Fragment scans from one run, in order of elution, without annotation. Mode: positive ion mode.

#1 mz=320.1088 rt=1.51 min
> 70 % at m/z 45.036; 89.062.
10–30 % at m/z 57.070; 71.086; 85.038; 85.102; 191.072.
≤ 10 % at m/z 45.067; 88.045; 95.003; 281.708.

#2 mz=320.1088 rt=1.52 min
> 70 % at m/z 45.034; 57.074.
10–30 % at m/z 76.025; 83.083; 86.988; 131.049; 145.047.
≤ 10 % at m/z 76.056; 220.185.

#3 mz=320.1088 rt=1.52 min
> 70 % at m/z 45.036.
30–70 % at m/z 57.069; 71.090; 85.103; 89.061.
10–30 % at m/z 44.057; 107.071; 160.110.
≤ 10 % at m/z 107.091; 155.104; 160.143; 295.321.

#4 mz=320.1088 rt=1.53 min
> 70 % at m/z 45.036.
30–70 % at m/z 57.071; 89.064.
10–30 % at m/z 58.074; 62.062; 84.047; 85.098; 104.049; 107.070; 130.052.
≤ 10 % at m/z 145.060.

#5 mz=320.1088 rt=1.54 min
> 70 % at m/z 45.034.
30–70 % at m/z 43.057.
10–30 % at m/z 71.084; 89.057; 114.060; 148.059.
≤ 10 % at m/z 57.072; 130.050; 140.105.

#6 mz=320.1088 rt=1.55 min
> 70 % at m/z 45.036; 89.060.
30–70 % at m/z 57.071.
10–30 % at m/z 84.041; 85.104; 102.055; 242.058.
≤ 10 % at m/z 45.074; 85.122; 242.159.

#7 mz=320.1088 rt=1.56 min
> 70 % at m/z 89.066.
30–70 % at m/z 45.036; 57.076; 60.045; 71.086; 88.025; 107.067.
10–30 % at m/z 57.018; 76.022; 84.045; 85.103; 89.126; 90.064; 114.058; 162.024; 185.070.
≤ 10 % at m/z 185.174; 287.896.

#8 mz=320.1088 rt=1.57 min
> 70 % at m/z 57.072.
10–30 % at m/z 45.036; 71.085; 76.029; 85.068; 89.062; 107.070; 147.047.
≤ 10 % at m/z 71.105; 162.022.

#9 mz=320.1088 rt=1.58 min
> 70 % at m/z 45.035.
30–70 % at m/z 57.075; 76.026; 88.037; 89.058; 162.023.
10–30 % at m/z 85.103; 107.070; 130.046; 174.022; 191.056.
≤ 10 % at m/z 76.095; 85.038; 88.123; 140.147; 194.086; 194.961; 302.106.

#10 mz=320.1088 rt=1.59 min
> 70 % at m/z 84.051; 114.054.
30–70 % at m/z 45.038; 76.047; 89.060; 107.070; 162.021; 179.053.
10–30 % at m/z 57.069; 141.163; 181.109.
≤ 10 % at m/z 76.018; 114.109; 114.154; 284.816.

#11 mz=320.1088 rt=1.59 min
> 70 % at m/z 114.055.
30–70 % at m/z 45.036; 71.085.
10–30 % at m/z 57.069; 60.046; 88.026; 142.043; 174.014; 191.048; 222.190.
≤ 10 % at m/z 114.123; 114.154; 142.085; 174.045; 174.098; 186.077; 212.259; 216.885.

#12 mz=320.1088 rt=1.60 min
> 70 % at m/z 84.045.
30–70 % at m/z 45.036; 57.069; 61.013; 114.051; 145.043; 191.069.
10–30 % at m/z 71.088; 76.019; 85.104; 88.943; 130.052; 134.025; 142.046; 153.071; 179.046; 284.143.
≤ 10 % at m/z 191.120.

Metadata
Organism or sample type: Colostethus imbricolus
MS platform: 6520 Quadrupole Time-of-Flight LC/MS
Preparation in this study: Frog skins extracted in MeOH, dried, reconstituted in acidified MeOH/H2O (80:20), ultrasonicated, centrifuged. Agilent Zorbax SB-CN column, 30 or 20 min gradient, ACN/water with formic acid and ammonium formate, ESI positive Q-TOF 6520, m/z 20-400.
Run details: material: skin (legs)
Study: Colostethus imbricolus - SBCN column
